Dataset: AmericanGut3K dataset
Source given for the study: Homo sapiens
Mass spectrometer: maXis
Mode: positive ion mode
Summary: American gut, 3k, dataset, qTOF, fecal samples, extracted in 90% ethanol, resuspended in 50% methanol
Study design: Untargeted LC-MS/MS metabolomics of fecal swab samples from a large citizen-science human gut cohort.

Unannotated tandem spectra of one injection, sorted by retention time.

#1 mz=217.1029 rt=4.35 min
(217.1057 1000) (215.0733 91) (203.0914 333) (202.0768 212) (201.0677 52) (198.9198 88) (195.0157 98) (176.9761 88) (149.0117 91) (109.0962 82) (99.0817 82)

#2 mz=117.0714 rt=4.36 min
(117.0721 1000) (92.0586 53) (91.0544 51)

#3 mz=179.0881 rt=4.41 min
(179.0860 1000) (177.0610 137) (154.9396 59) (120.0547 87) (119.0523 56) (108.0683 84)

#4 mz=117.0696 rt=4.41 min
(117.0733 1000) (91.0587 286) (90.9468 164) (74.9381 143)

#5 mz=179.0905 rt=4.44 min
(177.0185 253) (176.0578 313) (157.9713 313) (154.0408 410) (141.0002 229) (131.9770 217) (126.0344 373) (123.1179 313) (119.0538 1000) (91.0550 229)

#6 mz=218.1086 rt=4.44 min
(218.1089 1000) (216.0938 75) (215.0829 197) (213.0635 97) (212.9932 125) (203.1803 90) (203.0869 136) (202.0827 211) (194.9819 93)

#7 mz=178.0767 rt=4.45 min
(158.9628 427) (156.0404 397) (152.0561 353) (149.0714 294) (128.0609 309) (119.0504 1000) (74.9351 250)

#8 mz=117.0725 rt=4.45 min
(117.0724 1000) (115.0546 525) (107.9420 86) (91.0531 95)

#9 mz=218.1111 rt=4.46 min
(218.1073 1000) (215.0874 115) (204.0908 53) (203.0857 289) (202.0777 93) (194.9887 53) (189.0465 53) (165.0762 45) (81.0716 59)

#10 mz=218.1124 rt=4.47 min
(218.1095 1000) (216.0980 43) (204.0918 48) (203.0862 123) (203.0642 53) (202.0811 388) (201.0457 50) (194.9814 60) (176.9958 60) (176.9459 55) (145.1080 98) (137.0299 73) (135.9722 110) (109.0795 70)

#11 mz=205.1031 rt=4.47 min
(205.1028 1000) (203.0898 197) (202.0746 115) (191.0854 52) (189.0708 103) (186.8618 88) (176.0635 91) (165.0731 173) (147.0014 73) (90.9499 94) (74.9331 73)

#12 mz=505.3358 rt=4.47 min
(486.1649 719) (483.0068 719) (450.9169 781) (443.0271 781) (418.1812 844) (414.9493 875) (408.1086 1000) (386.9366 1000) (359.1064 688) (357.2313 719) (323.2196 937) (278.1837 844) (261.0833 875) (209.0818 906)

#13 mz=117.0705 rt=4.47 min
(117.0722 1000) (115.0569 192) (91.0568 67)

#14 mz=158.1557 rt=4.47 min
(158.1548 1000) (138.0437 102) (102.0947 281) (77.0432 60)

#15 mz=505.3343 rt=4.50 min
(505.3384 1000) (503.4064 18) (460.5096 16) (421.3857 23) (412.9624 20) (370.9246 23) (282.2125 24) (278.1998 30) (273.1782 31) (199.1273 20) (184.9024 16) (172.9530 16) (135.1180 16) (127.0766 19)

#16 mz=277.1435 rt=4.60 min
(233.1331 1000) (218.1093 213) (217.1020 217) (205.1019 429) (204.0916 264) (203.0858 173) (191.0860 486) (179.0842 183) (178.0805 305) (155.0873 328) (129.0699 191) (117.0721 436) (105.0730 396) (91.0568 411)

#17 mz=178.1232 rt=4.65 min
(178.1241 1000) (172.9552 80) (155.0103 48) (142.9645 72) (135.9247 61) (133.0965 96) (130.9913 75) (119.0516 179)

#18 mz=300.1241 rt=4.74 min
(300.1203 36) (286.1067 38) (270.1059 24) (269.1017 142) (268.0985 1000) (212.1093 122) (185.1173 24) (184.1144 119)

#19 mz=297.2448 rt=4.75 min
(286.1078 114) (280.9497 31) (279.2255 47) (268.0981 1000) (268.0521 35) (256.1797 46) (214.9008 31) (212.1073 181) (201.1710 46) (184.1131 149) (182.0849 33) (167.0708 39) (155.1119 31) (95.0891 39)

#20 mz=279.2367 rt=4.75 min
(234.1369 702) (233.2555 178) (233.1296 1000) (219.1129 582) (218.1073 524) (204.0972 213) (192.0949 244) (191.0889 209) (179.0878 275) (155.0873 258) (134.0524 209) (117.0733 391) (92.0592 280) (91.0569 293)

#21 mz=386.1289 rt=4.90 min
(386.1310 1000) (340.9751 22) (321.1472 32) (320.1497 25) (231.1216 125) (230.1179 128) (229.1098 268) (215.0946 30) (214.0851 19) (162.1025 17) (156.0109 19) (153.0811 18) (127.0677 17) (93.0575 18)

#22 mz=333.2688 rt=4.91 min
(331.2133 96) (305.7234 112) (299.1971 79) (280.2381 257) (279.2336 1000) (261.2282 139) (244.9505 104) (210.0963 79) (185.1060 76) (127.1094 79) (123.1191 87) (119.0864 90) (113.1005 131) (83.0880 82)

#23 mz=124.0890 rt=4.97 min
(124.0897 1000) (99.9485 74) (83.0625 117)

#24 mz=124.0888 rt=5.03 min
(124.0891 1000) (116.9714 73) (94.0671 43) (90.9556 80) (79.0566 41)

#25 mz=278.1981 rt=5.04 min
(234.1395 394) (233.1337 1000) (204.0479 148) (193.0911 182) (191.0819 236) (179.0870 217) (179.0633 158) (178.0747 305) (155.0859 310) (141.0667 197) (140.9968 148) (117.0713 527) (91.0559 271) (83.0553 153)

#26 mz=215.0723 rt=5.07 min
(215.0708 672) (212.1095 1000) (204.0709 290) (200.0340 229) (195.0587 221) (192.0566 237) (190.9744 191) (184.1144 985) (169.0904 237) (131.9418 260) (113.9644 198) (103.0023 153) (98.9895 198) (97.9728 267)

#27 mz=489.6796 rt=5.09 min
(489.6793 1000) (342.1189 439) (334.0991 74) (333.1134 258) (328.1031 170) (319.0977 79) (316.0866 141) (314.0881 79) (298.0767 129) (280.0661 86) (269.1013 90) (268.0981 467) (212.1080 59) (184.1127 73)

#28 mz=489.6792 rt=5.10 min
(489.6797 1000) (342.1187 411) (334.0995 69) (333.1143 240) (328.1037 141) (319.0986 73) (316.0865 113) (314.0873 65) (298.0765 129) (280.0664 87) (269.1018 77) (268.0980 410) (212.1093 55) (184.1139 64)

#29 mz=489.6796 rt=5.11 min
(489.6797 1000) (343.1206 42) (342.1190 486) (334.0997 61) (333.1143 263) (328.1027 187) (319.0989 78) (316.0868 120) (314.0880 65) (298.0764 117) (280.0661 60) (269.1012 75) (268.0984 400) (212.1080 55)

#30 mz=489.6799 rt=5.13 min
(489.6801 1000) (342.1187 313) (334.0992 52) (333.1148 177) (328.1024 101) (319.0994 47) (316.0867 89) (314.0869 44) (298.0773 89) (280.0666 47) (269.1017 47) (268.0980 290) (212.1086 41) (184.1141 46)

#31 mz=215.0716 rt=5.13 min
(215.0754 1000) (213.1139 300) (212.1050 729) (206.0723 400) (204.0628 479) (200.0822 271) (200.0383 257) (197.1651 264) (197.0649 243) (184.1149 364) (183.9178 250) (181.0839 207) (144.9920 200) (103.0088 371)

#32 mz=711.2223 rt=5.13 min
(711.2189 738) (417.1066 307) (416.1065 678) (399.0928 128) (398.0934 1000) (337.1269 185) (336.1196 303) (334.0994 175) (316.0851 188) (298.0736 252) (280.0660 227) (276.0924 61) (274.0774 58) (240.0680 75)

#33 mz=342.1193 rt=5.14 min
(342.1183 507) (340.1374 158) (333.1200 122) (327.0999 144) (326.0414 183) (316.0892 140) (314.0898 162) (269.0964 129) (268.0972 1000) (213.1107 162) (212.1079 342) (184.1130 338) (184.0778 119) (139.1001 133)

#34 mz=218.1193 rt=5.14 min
(218.1195 1000) (215.0726 168) (213.0701 62) (212.1079 42) (208.7944 32) (204.0673 179) (195.0583 81) (190.1263 40) (190.0864 55) (190.0493 44) (188.1066 62) (184.1083 129) (172.1095 29) (162.0929 87)

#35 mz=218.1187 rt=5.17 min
(218.1188 1000) (216.0818 27) (215.0732 205) (212.1063 48) (206.0735 79) (204.0681 178) (201.0996 24) (190.0876 82) (190.0616 31) (189.1202 31) (185.0908 35) (182.0312 24) (162.0924 153) (136.9385 28)

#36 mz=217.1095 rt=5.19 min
(215.0641 1000) (213.1141 269) (212.1131 269) (204.0668 859) (203.1450 256) (191.0534 449) (190.0903 820) (190.0494 384) (185.0841 320) (184.1150 769) (116.9855 346) (115.0566 256) (84.9987 397) (77.0058 346)

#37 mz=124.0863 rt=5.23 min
(124.0890 1000) (115.9678 75) (113.9678 75) (113.9512 45) (113.0269 75)

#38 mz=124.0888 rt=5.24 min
(124.0891 1000) (113.9625 73) (108.0566 49) (99.9904 42)

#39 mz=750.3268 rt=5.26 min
(731.0164 41) (495.0533 51) (467.1199 41) (448.1224 35) (439.1968 30) (438.1945 81) (437.1951 150) (401.0223 29) (337.1225 194) (336.1634 34) (336.1202 1000) (336.0506 33) (308.0893 40) (239.0144 34)

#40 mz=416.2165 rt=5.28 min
(414.2381 25) (381.2489 31) (316.0783 26) (309.1237 32) (300.0457 37) (223.1615 24) (160.0052 26) (154.0961 27) (135.0835 207) (131.0229 24) (120.0914 152) (119.0882 1000) (101.0748 32) (99.0474 39)

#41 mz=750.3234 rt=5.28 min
(750.3151 34) (732.9905 31) (695.0352 32) (578.2396 39) (438.1942 55) (437.1956 331) (417.1898 39) (338.1266 67) (337.1266 377) (336.2036 46) (336.1228 1000) (335.1092 53) (279.0841 40) (104.0458 32)

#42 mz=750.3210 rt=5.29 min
(703.0677 62) (647.9667 33) (647.0701 39) (620.9712 37) (464.0678 50) (440.9105 52) (438.1979 135) (437.1898 240) (378.0249 46) (338.1234 58) (337.1248 165) (336.3919 33) (336.1194 1000) (149.9443 37)

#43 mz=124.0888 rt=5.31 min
(124.0880 1000) (113.9693 106) (83.0614 68)

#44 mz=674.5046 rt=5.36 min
(674.5089 1000) (672.4926 198) (657.4769 350) (466.5069 223) (405.9200 210) (392.7440 191) (367.0129 153) (333.8744 172) (233.1795 293) (175.1293 198) (164.9285 420) (152.9788 166) (117.0894 280) (91.8805 261)

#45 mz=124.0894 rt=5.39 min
(124.0894 1000) (113.9683 128) (99.9507 29) (97.0636 38) (81.9630 35)

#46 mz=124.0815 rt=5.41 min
(113.9650 465) (112.0234 1000)

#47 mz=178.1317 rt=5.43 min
(173.9415 340) (159.0111 532) (149.0130 532) (126.0641 595) (119.0539 1000) (115.9958 765) (103.9249 553) (97.9922 404)

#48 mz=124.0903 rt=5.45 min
(124.0891 1000) (124.0394 105) (124.0231 48) (123.0948 57)

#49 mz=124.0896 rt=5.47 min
(124.0886 1000) (84.0675 32) (83.0633 32)

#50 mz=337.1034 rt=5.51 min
(337.1068 1000) (335.2206 66) (294.7717 100) (250.9816 63) (230.8897 66) (221.1148 61) (203.0392 79) (200.0337 61) (183.0451 63) (150.9367 92) (141.0721 71) (131.0909 90) (87.1081 71) (79.0564 61)

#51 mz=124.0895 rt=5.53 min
(124.0894 1000) (117.9586 63) (113.9552 40) (95.0876 50) (83.0639 40)

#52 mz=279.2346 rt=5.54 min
(263.2327 231) (237.9367 298) (233.1352 1000) (219.1441 202) (206.1011 269) (205.0998 423) (192.0893 231) (191.0870 567) (179.0862 298) (141.0033 308) (129.0710 192) (117.0765 288) (115.0510 240) (98.0940 356)

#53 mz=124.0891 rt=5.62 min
(124.0881 1000) (113.9692 63) (105.0720 93) (100.9465 60) (99.9512 49) (84.0495 93) (80.0608 57)

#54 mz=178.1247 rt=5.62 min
(178.1241 1000) (175.0136 134) (158.9352 55) (149.0243 58) (134.0100 70) (120.0547 85) (119.0849 55) (119.0484 387) (119.0151 76) (92.0587 79)

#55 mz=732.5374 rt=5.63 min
(732.5385 1000) (729.4020 302) (716.5268 250) (715.4993 354) (689.0005 292) (454.8856 250) (444.9837 260) (239.0141 281) (234.1799 375) (193.9361 333) (169.0190 365) (140.9439 250) (133.0869 323) (117.0990 729)

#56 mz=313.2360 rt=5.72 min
(313.2331 1000) (297.2339 75) (275.1384 88) (269.1223 88) (269.1009 97) (268.0999 342) (268.0650 97) (268.0421 91) (219.2191 100) (205.0721 88) (174.9003 75) (138.1002 129) (123.1183 75) (97.1029 97)

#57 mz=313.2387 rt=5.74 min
(313.2345 1000) (311.1757 33) (280.1455 36) (279.2280 35) (277.2250 55) (276.9260 39) (268.0972 142) (267.2355 36) (242.9196 37) (239.1207 35) (212.1135 35) (211.0630 39) (185.0959 43) (81.0744 40)

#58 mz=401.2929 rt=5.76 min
(399.2705 1000) (399.2066 326) (368.9874 551) (282.2023 326) (272.9339 326) (261.1221 408) (244.1023 673) (125.0237 367) (115.9667 714)

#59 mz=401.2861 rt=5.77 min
(401.2879 1000) (399.1965 63) (389.0021 82) (382.0088 61) (325.0891 73) (315.9896 80) (296.9390 73) (291.8724 61) (247.9570 61) (225.8720 56) (195.7710 122) (129.0235 110) (115.9591 127) (97.9923 56)

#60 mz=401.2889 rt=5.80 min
(401.2917 1000) (399.2393 67) (399.1882 101) (385.2054 64) (379.0002 89) (243.1638 99) (230.0232 91) (222.1490 89) (137.1302 81) (127.0632 54) (117.9588 64) (115.9626 163) (100.1141 59) (82.0663 69)

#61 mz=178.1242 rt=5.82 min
(178.1232 1000) (141.0044 108) (136.0945 53) (119.0506 177) (81.9626 63)

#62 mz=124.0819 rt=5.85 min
(113.9732 1000) (100.9549 621)

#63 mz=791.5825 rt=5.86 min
(791.5883 1000) (736.0059 325) (732.0914 325) (722.4820 337) (494.9628 422) (430.0980 422) (384.0718 277) (255.0228 325) (244.0918 301) (233.1789 422) (210.9902 350) (175.1344 325) (117.0941 747) (101.0602 277)

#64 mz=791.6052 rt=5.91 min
(791.5974 1000) (774.5680 857) (750.9905 388) (747.9461 612) (640.9750 408) (485.9202 429) (476.0176 408) (415.2607 408) (386.2806 470) (341.9480 531) (298.8417 367) (188.9544 531) (175.1231 551) (150.0570 735)

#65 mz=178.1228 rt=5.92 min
(178.1262 1000) (136.0855 53) (119.0502 254) (91.0569 106) (85.9084 64)

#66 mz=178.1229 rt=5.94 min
(178.1243 1000) (159.0093 44) (135.9275 121) (119.0503 119) (98.9900 51) (97.9920 46) (92.0606 77) (91.0581 46) (74.9337 59)

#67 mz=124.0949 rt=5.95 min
(116.9743 512) (107.0614 1000) (99.9496 605) (83.0622 768)

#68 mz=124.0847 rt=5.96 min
(124.0892 1000) (124.0404 159) (123.1200 41) (123.0928 69)

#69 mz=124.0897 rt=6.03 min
(124.0881 1000) (115.9687 28) (114.9664 28) (107.0656 39) (101.9512 57) (99.9489 78) (84.0447 46)

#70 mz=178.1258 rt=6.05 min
(178.1234 1000) (157.0752 70) (140.0113 62) (120.0538 66) (119.0480 113) (116.9975 62) (116.0028 47) (91.0569 53) (74.9287 40)

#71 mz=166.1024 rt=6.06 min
(166.0998 1000) (158.9616 73) (148.0861 68) (138.0567 55) (125.9950 86) (125.0972 68) (124.0891 193) (85.0195 91)

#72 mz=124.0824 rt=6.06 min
(116.9742 483) (113.9638 1000) (102.9569 400) (99.9505 433) (81.0691 433)

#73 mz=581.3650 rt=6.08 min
(581.3649 1000) (578.4103 150) (552.7281 73) (536.0789 96) (487.8609 96) (413.9679 54) (367.1992 108) (347.1606 83) (337.2378 150) (301.1628 51) (240.8793 64) (202.1090 86) (142.9544 86) (139.0778 92)

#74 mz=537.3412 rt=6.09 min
(537.3340 1000) (535.3813 56) (520.1893 47) (515.8889 98) (501.2985 71) (496.9755 56) (442.7793 110) (437.1974 50) (337.1887 47) (304.1591 71) (303.1415 59) (289.1504 56) (133.0849 80)

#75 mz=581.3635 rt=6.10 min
(581.3709 1000) (563.0066 74) (484.9569 74) (472.8996 71) (454.1472 71) (443.8072 74) (383.2321 71) (331.1831 86) (283.2213 71) (202.1123 80) (180.0723 83) (155.1322 77) (113.0599 77) (100.9458 64)

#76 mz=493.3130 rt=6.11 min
(493.3113 1000) (474.0557 120) (453.1786 90) (433.1077 66) (278.0066 100) (250.9762 66) (215.1334 63) (200.9691 80) (186.9132 66) (171.0660 76) (161.9571 90) (134.9401 56) (99.0868 73) (87.0461 113)

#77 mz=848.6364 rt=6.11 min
(848.6447 1000) (788.0206 281) (732.4547 259) (641.3913 303) (573.9384 225) (371.2278 247) (353.0396 281) (292.2108 247) (255.2368 326) (205.0527 360) (175.1284 854) (165.0311 236) (131.0837 259) (117.0936 247)

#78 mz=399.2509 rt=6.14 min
(399.2541 803) (397.2502 84) (377.0190 141) (348.9846 91) (325.9860 81) (300.1624 156) (299.1615 1000) (297.0347 88) (279.1738 78) (199.0749 459) (187.0462 81) (117.9622 78) (115.9614 84) (101.0973 556)

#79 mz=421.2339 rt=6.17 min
(421.2378 1000) (419.2689 76) (377.0175 69) (352.0850 56) (349.0954 99) (321.1431 185) (309.1251 89) (299.8084 66) (285.0825 66) (280.1922 79) (221.0501 83) (173.0162 106) (159.0219 69) (146.9843 59)

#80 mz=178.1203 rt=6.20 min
(178.1227 1000) (141.0000 73) (131.9736 60) (119.0522 47) (91.0575 180) (81.0717 73)

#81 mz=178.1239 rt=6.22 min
(178.1236 1000) (159.0094 70) (158.9802 49) (119.0524 186) (93.0727 76)

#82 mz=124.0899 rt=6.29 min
(124.0891 1000) (99.9487 47)

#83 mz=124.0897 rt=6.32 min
(124.0890 1000) (84.0487 31)

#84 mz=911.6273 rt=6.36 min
(911.6182 1000) (907.6622 83) (644.8217 29) (639.4893 24) (535.1042 34) (372.0671 36) (350.2579 28) (347.0838 43) (272.1816 43) (221.0232 24) (168.0387 31) (157.0368 28) (131.9773 28) (87.0471 29)

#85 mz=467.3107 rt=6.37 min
(467.3127 1000) (464.8264 65) (412.8498 60) (387.9284 58) (313.0465 68) (302.2099 65) (292.2255 60) (221.9686 65) (190.9938 52) (186.1254 157) (149.1356 81) (118.0999 97) (95.0077 89) (81.0361 107)

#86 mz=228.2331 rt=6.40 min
(228.2337 1000) (181.9690 106) (172.1697 119) (168.0439 102) (151.1563 83) (141.0227 119) (137.1332 92) (115.9651 102) (90.9487 89) (85.0657 76)

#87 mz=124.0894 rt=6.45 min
(124.0891 1000) (107.0619 27) (100.9426 31) (96.0408 34) (84.0589 22)

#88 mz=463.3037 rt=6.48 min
(463.2981 1000) (461.2404 81) (439.0703 65) (439.0178 55) (371.9373 55) (331.8880 244) (316.1847 94) (229.9029 72) (227.1978 78) (163.1459 75) (87.0436 91)

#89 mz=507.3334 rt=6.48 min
(507.3273 1000) (505.2684 68) (469.9757 50) (463.8849 56) (430.2426 62) (387.2574 71) (357.2545 47) (327.2014 103) (277.0446 65) (276.1546 74) (235.0949 65) (202.9533 103) (142.0245 56) (81.0740 68)

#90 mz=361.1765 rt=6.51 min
(361.1804 1000) (341.2438 84) (327.2777 58) (315.2180 74) (226.9464 68) (216.0678 90) (147.0303 55) (133.0335 252) (99.9883 94) (81.0723 87)

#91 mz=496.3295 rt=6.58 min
(496.3332 1000) (460.8228 63) (395.0493 90) (328.2133 84) (273.1818 66) (234.1937 66) (210.1170 90) (186.1254 177) (177.1077 79) (133.1027 63) (115.9614 61) (87.0445 84) (85.1056 61) (81.0354 63)
